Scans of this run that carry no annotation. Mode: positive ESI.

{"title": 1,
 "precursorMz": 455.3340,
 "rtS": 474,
 "msms": {"85.027": 4.9,"109.102": 2.7,"119.089": 5.0,"121.065": 3.0,"123.118": 5.1,"125.095": 5.1,"125.111": 3.3,"166.064": 3.1,"203.106": 3.5,"215.187": 2.4,"233.186": 4.5,"236.180": 3.3,"280.212": 2.6,"289.287": 2.3,"297.214": 3.0,"317.718": 4.9,"336.343": 4.0,"370.332": 3.7,"396.347": 2.4,"404.345": 2.2,"438.341": 3.3,"439.325": 2.8,"439.362": 4.8,"452.516": 2.6,"453.235": 2.6,"453.292": 3.5,"453.526": 2.6,"455.337": 100.0}}

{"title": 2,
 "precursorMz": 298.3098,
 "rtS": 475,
 "msms": {"158.109": 6.1,"159.123": 13.9,"187.143": 8.2,"210.124": 8.8,"230.109": 5.4,"237.055": 9.2,"256.264": 100.0,"257.242": 7.8,"258.242": 5.4,"282.314": 16.7,"283.200": 7.8,"296.293": 12.6,"298.314": 97.9}}

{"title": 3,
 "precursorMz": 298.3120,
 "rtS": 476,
 "msms": {"89.058": 5.6,"129.070": 7.5,"130.066": 9.8,"158.072": 4.7,"173.124": 7.3,"201.165": 9.5,"221.193": 8.4,"228.231": 7.8,"256.230": 13.4,"256.264": 100.0,"257.266": 19.0,"258.278": 8.4,"258.782": 6.1,"260.105": 9.5,"270.284": 5.9,"282.252": 4.5,"282.313": 14.8,"296.162": 5.9,"296.232": 6.4,"298.312": 37.4}}

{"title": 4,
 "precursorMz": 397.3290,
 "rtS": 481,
 "msms": {"95.085": 2.2,"121.100": 1.5,"123.117": 2.4,"129.067": 1.9,"137.129": 2.0,"177.113": 2.8,"180.188": 1.9,"197.081": 2.4,"207.214": 3.0,"218.857": 1.4,"226.087": 1.5,"311.809": 1.2,"319.300": 1.5,"326.652": 2.1,"335.296": 2.1,"340.236": 2.4,"382.410": 3.0,"395.234": 1.5,"395.308": 4.0,"395.363": 1.6,"397.330": 100.0}}

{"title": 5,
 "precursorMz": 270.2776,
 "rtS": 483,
 "msms": {"99.114": 5.6,"119.072": 6.2,"251.250": 3.5,"268.270": 8.3,"270.279": 100.0}}

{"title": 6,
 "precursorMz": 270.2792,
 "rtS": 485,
 "msms": {"84.078": 3.3,"85.062": 3.5,"97.092": 2.6,"195.131": 3.3,"207.132": 2.4,"217.199": 2.6,"229.103": 3.5,"240.983": 3.3,"251.242": 2.6,"252.125": 3.6,"270.280": 100.0}}

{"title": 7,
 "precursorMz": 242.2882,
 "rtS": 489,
 "msms": {"85.098": 100.0,"99.116": 32.2,"180.137": 35.7,"209.865": 24.1,"212.870": 19.6,"225.046": 31.1,"226.039": 36.8}}

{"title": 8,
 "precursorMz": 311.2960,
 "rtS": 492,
 "msms": {"95.046": 4.6,"95.085": 4.6,"105.067": 3.3,"109.098": 3.1,"131.096": 4.7,"134.077": 2.4,"135.098": 2.9,"149.991": 2.7,"159.113": 2.7,"165.064": 3.7,"184.113": 3.3,"184.169": 3.3,"221.079": 3.7,"229.195": 4.6,"231.140": 2.7,"236.134": 3.6,"243.206": 3.3,"249.250": 3.0,"257.228": 2.6,"269.133": 2.4,"270.277": 2.7,"271.288": 3.4,"293.235": 4.4,"309.131": 5.3,"309.314": 11.3,"311.297": 100.0}}

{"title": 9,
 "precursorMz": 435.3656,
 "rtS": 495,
 "msms": {"80.972": 2.0,"85.103": 2.4,"98.984": 100.0,"99.116": 2.9,"116.993": 7.8,"120.081": 2.0,"163.135": 2.4,"198.142": 2.1,"204.124": 2.4,"210.992": 4.0,"267.171": 4.3,"285.188": 2.0,"301.095": 2.6,"311.296": 15.9,"312.299": 5.1,"314.306": 2.4,"359.327": 2.1,"393.228": 2.5,"417.367": 3.3,"433.297": 2.9,"435.369": 4.6}}

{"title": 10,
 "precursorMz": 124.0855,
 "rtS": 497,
 "msms": {"83.061": 2.0,"84.051": 1.5,"107.059": 1.8,"124.087": 100.0}}

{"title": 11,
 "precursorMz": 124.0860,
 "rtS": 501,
 "msms": {"84.043": 2.0,"124.086": 100.0}}

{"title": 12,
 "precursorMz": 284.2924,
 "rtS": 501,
 "msms": {"84.082": 6.2,"87.042": 6.4,"111.115": 6.8,"115.074": 6.4,"240.232": 4.2,"267.181": 6.6,"284.294": 100.0}}

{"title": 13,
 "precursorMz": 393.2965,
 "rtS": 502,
 "msms": {"81.070": 7.0,"121.066": 8.2,"132.053": 4.5,"135.117": 6.7,"149.021": 8.7,"150.022": 6.7,"151.033": 5.5,"151.146": 7.0,"159.119": 5.2,"163.147": 9.7,"166.064": 4.2,"167.013": 6.2,"175.148": 5.2,"189.166": 5.0,"200.112": 5.0,"215.172": 6.5,"220.124": 6.5,"223.143": 4.7,"254.070": 9.0,"282.286": 9.0,"345.331": 10.7,"350.196": 6.5,"375.370": 6.5,"377.250": 4.7,"391.315": 7.0,"391.362": 8.5,"393.299": 100.0}}

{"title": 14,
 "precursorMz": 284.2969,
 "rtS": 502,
 "msms": {"121.104": 7.0,"133.096": 11.3,"164.066": 7.6,"170.186": 10.7,"244.256": 7.6,"247.240": 6.4,"255.162": 6.1,"282.269": 6.4,"284.294": 100.0}}

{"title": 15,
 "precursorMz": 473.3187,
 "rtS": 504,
 "msms": {"111.115": 2.9,"173.035": 6.0,"249.067": 41.0,"250.073": 3.9,"305.129": 43.8,"306.132": 13.6,"361.147": 2.2,"361.194": 100.0,"362.197": 17.0,"417.254": 64.1,"418.259": 11.6,"419.263": 3.4,"471.326": 2.6,"473.319": 72.7}}

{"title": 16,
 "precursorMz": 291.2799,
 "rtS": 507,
 "msms": {"109.075": 12.4,"149.098": 3.0,"288.217": 3.3,"291.280": 100.0}}

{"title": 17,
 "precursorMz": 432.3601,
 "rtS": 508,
 "msms": {"81.068": 3.8,"96.084": 3.1,"98.983": 76.4,"110.103": 3.8,"116.995": 4.1,"123.079": 4.3,"123.118": 4.1,"135.079": 4.5,"150.066": 6.5,"151.076": 13.1,"152.082": 5.6,"153.077": 3.8,"155.175": 3.2,"159.119": 3.8,"164.086": 26.4,"164.985": 4.0,"165.056": 3.3,"167.068": 4.1,"167.100": 3.4,"177.109": 3.2,"179.083": 4.3,"189.093": 13.6,"190.095": 3.8,"191.106": 100.0,"192.105": 11.0,"193.100": 3.2,"194.999": 4.5,"203.070": 3.4,"203.104": 5.7,"204.113": 6.9,"267.173": 7.5,"394.386": 3.8,"414.343": 6.7,"415.362": 6.2,"430.371": 7.6,"432.361": 61.8}}

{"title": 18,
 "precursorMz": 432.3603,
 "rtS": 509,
 "msms": {"81.073": 3.9,"85.101": 2.2,"98.983": 54.6,"116.998": 2.7,"136.083": 2.5,"151.073": 3.7,"152.080": 7.6,"161.064": 2.3,"163.102": 2.0,"164.082": 14.5,"165.092": 7.4,"166.085": 2.9,"189.090": 10.1,"191.106": 100.0,"192.110": 13.0,"203.106": 2.4,"215.993": 2.5,"217.131": 3.4,"267.170": 2.6,"397.347": 2.3,"404.322": 2.2,"414.347": 14.3,"415.348": 6.1,"416.357": 2.5,"417.789": 2.9,"430.259": 2.3,"430.380": 4.9,"432.359": 91.8}}

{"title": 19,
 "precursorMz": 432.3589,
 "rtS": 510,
 "msms": {"81.072": 3.9,"85.100": 3.6,"98.983": 100.0,"109.105": 3.2,"116.992": 6.0,"117.068": 3.3,"123.119": 4.4,"141.056": 3.9,"149.063": 3.2,"151.083": 6.9,"152.082": 8.9,"164.083": 19.4,"164.984": 3.2,"165.089": 7.1,"175.075": 5.3,"175.113": 5.7,"176.082": 10.3,"186.045": 3.5,"189.081": 6.2,"191.108": 98.7,"192.106": 7.0,"193.115": 3.5,"197.010": 6.0,"203.100": 6.3,"207.098": 3.4,"210.080": 3.2,"215.184": 3.2,"267.169": 8.6,"283.263": 3.7,"295.300": 3.3,"367.327": 4.5,"414.354": 11.4,"415.358": 7.6,"428.843": 3.3,"430.373": 8.2,"432.362": 88.5}}

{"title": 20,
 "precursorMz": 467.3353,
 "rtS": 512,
 "msms": {"83.084": 6.1,"89.059": 12.2,"95.084": 8.6,"115.073": 6.1,"126.140": 6.8,"133.086": 6.5,"141.078": 4.9,"151.102": 9.8,"180.944": 6.3,"184.073": 7.5,"184.169": 4.9,"239.147": 4.4,"264.262": 5.4,"293.200": 5.1,"312.321": 5.8,"331.333": 4.4,"331.845": 4.0,"345.362": 7.9,"347.325": 4.2,"350.349": 4.0,"370.336": 6.3,"370.364": 4.0,"399.203": 5.8,"405.336": 8.9,"411.363": 4.9,"418.372": 4.2,"432.365": 9.3,"446.372": 3.7,"450.436": 4.4,"461.757": 5.4,"464.379": 7.5,"465.334": 9.6,"465.384": 9.6,"467.334": 100.0}}

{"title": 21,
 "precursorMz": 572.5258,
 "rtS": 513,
 "msms": {"83.086": 6.7,"87.041": 5.4,"89.057": 5.1,"111.116": 5.4,"114.123": 10.1,"117.053": 5.6,"117.089": 13.7,"119.087": 6.6,"125.092": 5.2,"131.084": 5.8,"137.129": 7.5,"144.104": 8.1,"151.117": 5.1,"166.129": 5.1,"176.138": 5.8,"217.126": 5.8,"227.203": 4.9,"235.149": 6.2,"249.175": 6.2,"264.268": 7.5,"266.287": 4.9,"282.296": 14.1,"283.283": 8.8,"289.247": 10.3,"300.287": 18.9,"307.254": 5.1,"321.280": 5.8,"329.318": 5.2,"421.233": 4.9,"554.523": 8.8,"558.517": 4.9,"569.404": 100.0,"570.312": 5.8,"570.413": 27.5,"570.509": 6.7,"572.525": 19.1}}

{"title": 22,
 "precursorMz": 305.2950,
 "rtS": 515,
 "msms": {"80.052": 6.1,"113.056": 2.5,"122.081": 2.4,"123.092": 24.2,"123.115": 3.9,"135.092": 3.2,"148.131": 4.7,"149.093": 2.5,"156.142": 5.2,"206.106": 2.4,"218.204": 3.0,"262.881": 3.5,"275.169": 4.2,"277.264": 2.4,"278.140": 2.2,"288.278": 3.2,"290.274": 2.9,"305.298": 100.0}}

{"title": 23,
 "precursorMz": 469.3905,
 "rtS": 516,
 "msms": {"89.059": 1.5,"121.085": 1.2,"125.095": 3.8,"133.082": 1.2,"135.115": 1.5,"137.075": 1.4,"155.009": 2.7,"167.065": 1.0,"228.181": 1.0,"250.257": 1.7,"264.278": 1.1,"270.239": 1.3,"382.289": 1.2,"401.925": 2.0,"427.265": 1.0,"429.314": 1.1,"435.436": 1.3,"450.381": 1.3,"450.422": 0.9,"451.449": 1.9,"462.487": 1.0,"466.389": 0.9,"466.534": 11.8,"467.320": 1.6,"467.445": 1.1,"467.533": 11.6,"469.386": 100.0}}

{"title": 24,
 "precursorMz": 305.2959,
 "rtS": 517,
 "msms": {"80.046": 4.2,"122.082": 3.4,"123.090": 16.6,"135.091": 4.7,"144.044": 1.8,"149.109": 2.6,"221.168": 1.8,"234.878": 1.6,"244.129": 1.7,"288.261": 1.6,"289.251": 1.9,"290.275": 2.1,"305.297": 100.0}}

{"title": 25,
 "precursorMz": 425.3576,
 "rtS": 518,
 "msms": {"85.029": 8.4,"85.097": 4.9,"109.097": 8.8,"117.087": 4.1,"119.084": 2.9,"121.100": 4.1,"133.100": 3.4,"137.133": 4.2,"161.100": 4.1,"170.051": 4.7,"184.067": 3.1,"187.075": 3.1,"188.107": 5.2,"189.126": 4.9,"200.099": 3.2,"201.126": 4.2,"205.194": 3.6,"207.209": 2.9,"217.128": 3.2,"224.226": 3.7,"248.117": 2.8,"270.198": 3.9,"276.242": 2.6,"283.265": 7.9,"283.296": 5.3,"328.165": 3.7,"339.253": 3.9,"364.365": 3.2,"367.344": 2.9,"380.422": 3.2,"406.381": 3.1,"411.360": 2.9,"416.750": 3.6,"423.192": 3.4,"423.335": 9.7,"425.359": 100.0}}

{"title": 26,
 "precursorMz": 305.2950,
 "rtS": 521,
 "msms": {"90.051": 3.2,"98.073": 2.1,"122.083": 1.7,"123.090": 5.6,"124.094": 2.0,"149.098": 1.8,"151.111": 1.9,"163.123": 2.2,"177.125": 1.5,"191.203": 1.9,"212.235": 3.2,"232.213": 1.7,"233.192": 2.2,"245.977": 2.1,"263.243": 1.9,"286.253": 1.8,"288.270": 2.1,"290.273": 1.7,"303.708": 1.7,"305.297": 100.0}}

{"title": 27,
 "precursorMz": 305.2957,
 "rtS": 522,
 "msms": {"80.054": 2.2,"91.042": 1.5,"110.084": 2.4,"123.090": 3.3,"124.095": 2.5,"135.094": 1.7,"136.101": 3.1,"137.101": 2.1,"150.109": 1.7,"177.138": 2.7,"182.102": 1.8,"204.094": 2.1,"246.295": 2.4,"288.271": 2.2,"290.908": 3.2,"305.297": 100.0}}

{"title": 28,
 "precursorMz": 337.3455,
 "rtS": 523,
 "msms": {"81.068": 3.1,"84.902": 6.8,"85.100": 8.9,"86.098": 3.3,"96.085": 7.7,"99.115": 6.3,"100.113": 7.0,"109.102": 4.7,"111.115": 4.7,"123.118": 4.4,"125.091": 4.0,"125.127": 3.8,"137.133": 4.5,"149.130": 3.8,"172.138": 5.1,"181.161": 4.4,"184.114": 3.5,"185.132": 5.6,"221.173": 5.4,"226.156": 5.2,"226.215": 4.5,"228.114": 4.9,"239.148": 3.0,"257.229": 4.4,"267.267": 5.4,"295.207": 3.7,"296.124": 3.1,"303.300": 3.0,"308.090": 3.1,"308.910": 3.8,"321.287": 5.6,"321.318": 3.3,"322.312": 5.2,"334.208": 5.8,"335.337": 4.9,"337.345": 100.0}}

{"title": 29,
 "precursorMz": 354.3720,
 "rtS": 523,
 "msms": {"81.070": 2.8,"100.079": 3.9,"109.100": 6.0,"137.125": 3.3,"142.076": 3.7,"143.080": 3.6,"184.073": 18.5,"185.080": 2.8,"185.127": 3.1,"201.170": 3.6,"221.225": 2.7,"222.855": 3.1,"234.176": 3.9,"235.217": 2.1,"241.176": 3.3,"241.194": 4.4,"264.266": 14.5,"265.082": 3.6,"265.213": 4.9,"265.270": 4.6,"279.268": 2.1,"284.292": 11.1,"285.302": 4.0,"294.294": 2.6,"309.892": 2.8,"312.329": 2.7,"313.311": 3.3,"320.295": 3.3,"335.413": 3.5,"338.333": 3.5,"352.353": 4.0,"354.373": 100.0}}

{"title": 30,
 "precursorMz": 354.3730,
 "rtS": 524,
 "msms": {"125.133": 5.6,"141.126": 5.2,"143.088": 5.2,"159.084": 7.1,"177.134": 7.8,"184.074": 29.8,"185.073": 4.8,"204.886": 3.2,"209.191": 4.1,"235.083": 5.2,"235.247": 3.9,"241.191": 5.2,"243.211": 3.4,"256.209": 4.5,"264.263": 8.4,"265.275": 9.5,"272.874": 3.0,"281.189": 3.4,"284.296": 12.9,"319.221": 4.1,"329.051": 3.9,"338.339": 3.0,"352.368": 8.9,"354.374": 100.0}}

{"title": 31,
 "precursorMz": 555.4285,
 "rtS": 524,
 "msms": {"101.066": 6.1,"118.095": 7.0,"124.089": 5.5,"164.048": 10.2,"167.103": 6.4,"186.125": 5.5,"212.067": 7.5,"215.143": 13.0,"230.199": 7.5,"233.178": 6.4,"246.202": 5.5,"259.230": 5.5,"262.258": 6.6,"263.236": 8.6,"267.233": 8.2,"275.287": 7.3,"280.262": 5.9,"282.275": 10.2,"303.218": 5.7,"317.269": 6.4,"326.229": 5.9,"326.296": 6.4,"388.124": 5.5,"435.372": 5.7,"436.363": 7.7,"441.360": 5.7,"449.356": 10.7,"534.339": 7.3,"535.509": 10.9,"546.242": 5.7,"552.620": 7.5,"552.779": 6.4,"553.266": 7.7,"553.301": 8.4,"553.408": 10.5,"555.424": 100.0}}

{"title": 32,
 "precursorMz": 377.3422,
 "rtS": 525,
 "msms": {"81.072": 3.5,"86.104": 6.6,"109.103": 1.9,"111.040": 3.4,"112.084": 2.9,"113.131": 2.7,"124.046": 1.8,"132.077": 2.7,"133.090": 10.6,"134.943": 2.2,"139.110": 2.1,"145.095": 2.4,"149.108": 5.3,"174.085": 2.1,"183.122": 2.9,"217.191": 2.6,"219.216": 3.7,"238.150": 2.1,"239.148": 1.7,"251.187": 2.5,"255.226": 2.1,"291.262": 2.5,"331.314": 3.7,"332.338": 3.4,"335.292": 2.1,"347.128": 2.4,"359.338": 5.6,"360.330": 1.8,"375.238": 3.8,"375.367": 1.9,"377.345": 100.0}}

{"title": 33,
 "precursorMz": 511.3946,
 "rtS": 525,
 "msms": {"83.084": 5.0,"84.081": 2.9,"87.045": 5.6,"101.067": 3.8,"142.023": 14.9,"159.124": 5.2,"161.114": 4.0,"194.117": 2.7,"239.148": 2.7,"256.219": 6.7,"257.267": 5.0,"260.939": 4.4,"272.257": 3.3,"283.174": 2.7,"283.260": 3.7,"284.307": 7.6,"339.336": 3.3,"352.100": 2.7,"365.389": 3.5,"369.352": 3.3,"377.217": 4.6,"391.253": 3.3,"401.321": 2.7,"461.383": 3.2,"467.382": 2.9,"468.235": 3.0,"494.800": 3.3,"496.411": 3.5,"498.390": 3.0,"508.424": 4.4,"508.543": 45.5,"509.256": 3.3,"509.374": 5.3,"509.472": 7.3,"509.545": 25.1,"511.395": 100.0}}

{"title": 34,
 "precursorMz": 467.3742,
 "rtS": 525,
 "msms": {"95.090": 9.6,"98.985": 17.7,"122.104": 5.9,"167.062": 4.7,"174.131": 6.6,"191.174": 6.1,"195.109": 6.4,"253.126": 6.1,"267.165": 5.2,"270.282": 11.1,"335.287": 5.7,"349.349": 6.6,"389.372": 5.2,"391.194": 5.4,"425.249": 7.4,"447.439": 4.9,"449.396": 4.4,"452.455": 6.9,"455.863": 5.9,"465.185": 5.4,"465.228": 4.4,"465.418": 4.7,"467.368": 100.0}}

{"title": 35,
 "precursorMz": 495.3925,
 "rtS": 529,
 "msms": {"98.983": 100.0,"116.996": 3.2,"156.987": 2.2,"267.171": 20.8,"284.214": 2.1,"435.362": 17.4,"436.367": 5.9,"457.340": 3.0,"475.406": 4.0,"493.334": 3.0,"493.553": 2.9}}

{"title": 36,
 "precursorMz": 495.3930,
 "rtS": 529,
 "msms": {"83.081": 3.8,"98.983": 100.0,"99.995": 2.1,"116.992": 5.7,"126.138": 3.3,"151.098": 2.3,"165.090": 2.3,"167.174": 2.3,"169.193": 2.1,"254.270": 2.1,"256.130": 2.7,"267.174": 18.5,"268.170": 7.4,"350.120": 3.2,"350.249": 2.6,"435.357": 20.9,"436.368": 12.1,"457.339": 3.4,"457.358": 4.1,"493.445": 2.2}}

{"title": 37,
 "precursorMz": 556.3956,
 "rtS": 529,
 "msms": {"81.030": 14.9,"82.026": 5.0,"87.043": 6.4,"89.057": 4.9,"95.079": 5.5,"100.082": 4.4,"117.090": 21.8,"123.089": 10.9,"124.087": 100.0,"125.066": 4.5,"151.145": 5.5,"157.103": 5.0,"175.138": 7.0,"186.126": 16.1,"224.166": 5.0,"231.164": 5.9,"233.177": 14.2,"243.214": 5.0,"277.209": 6.0,"299.064": 4.7,"312.243": 4.7,"370.867": 6.2,"373.290": 5.4,"403.274": 4.9,"435.358": 5.0,"447.284": 5.0,"457.346": 4.9,"487.294": 4.9,"491.121": 5.9,"493.417": 5.0,"522.474": 4.5,"538.543": 5.0,"552.461": 4.7,"554.374": 5.9,"554.421": 6.0,"554.514": 8.4}}

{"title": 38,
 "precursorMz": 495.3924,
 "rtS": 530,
 "msms": {"98.984": 100.0,"116.995": 2.4,"267.174": 16.2,"268.175": 2.1,"435.361": 25.2,"436.358": 7.1,"457.344": 5.9,"493.541": 3.0}}

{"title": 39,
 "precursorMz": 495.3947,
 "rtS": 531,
 "msms": {"98.983": 100.0,"116.995": 6.8,"267.171": 19.7,"268.179": 3.3,"435.361": 22.4,"436.364": 6.5,"457.348": 3.8,"493.560": 2.7}}

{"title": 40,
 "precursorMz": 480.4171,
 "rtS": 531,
 "msms": {"87.043": 3.4,"93.070": 2.5,"95.084": 2.3,"98.983": 100.0,"101.989": 2.8,"116.993": 6.2,"123.112": 3.9,"137.136": 2.5,"151.095": 3.5,"170.190": 3.0,"203.180": 2.5,"206.114": 2.6,"224.234": 2.1,"236.238": 12.4,"254.248": 3.6,"255.252": 4.7,"264.231": 3.6,"264.266": 17.6,"267.173": 5.4,"268.173": 5.5,"273.130": 2.3,"282.278": 3.6,"435.352": 4.9,"436.312": 2.3,"436.359": 15.9,"437.376": 2.3,"446.441": 2.6,"447.445": 3.1,"450.828": 3.5,"459.385": 3.0,"464.446": 9.8,"465.450": 3.4,"466.284": 2.7,"466.461": 5.0,"478.444": 3.7,"480.423": 5.6}}

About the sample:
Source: Homo sapiens
Instrument: maXis impact HD
Method: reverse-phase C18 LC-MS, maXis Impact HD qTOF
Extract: 90% ethanol-water
Material: stool (fecal swab)
Dataset: American Gut Phase 1 - Metabolomics
Repository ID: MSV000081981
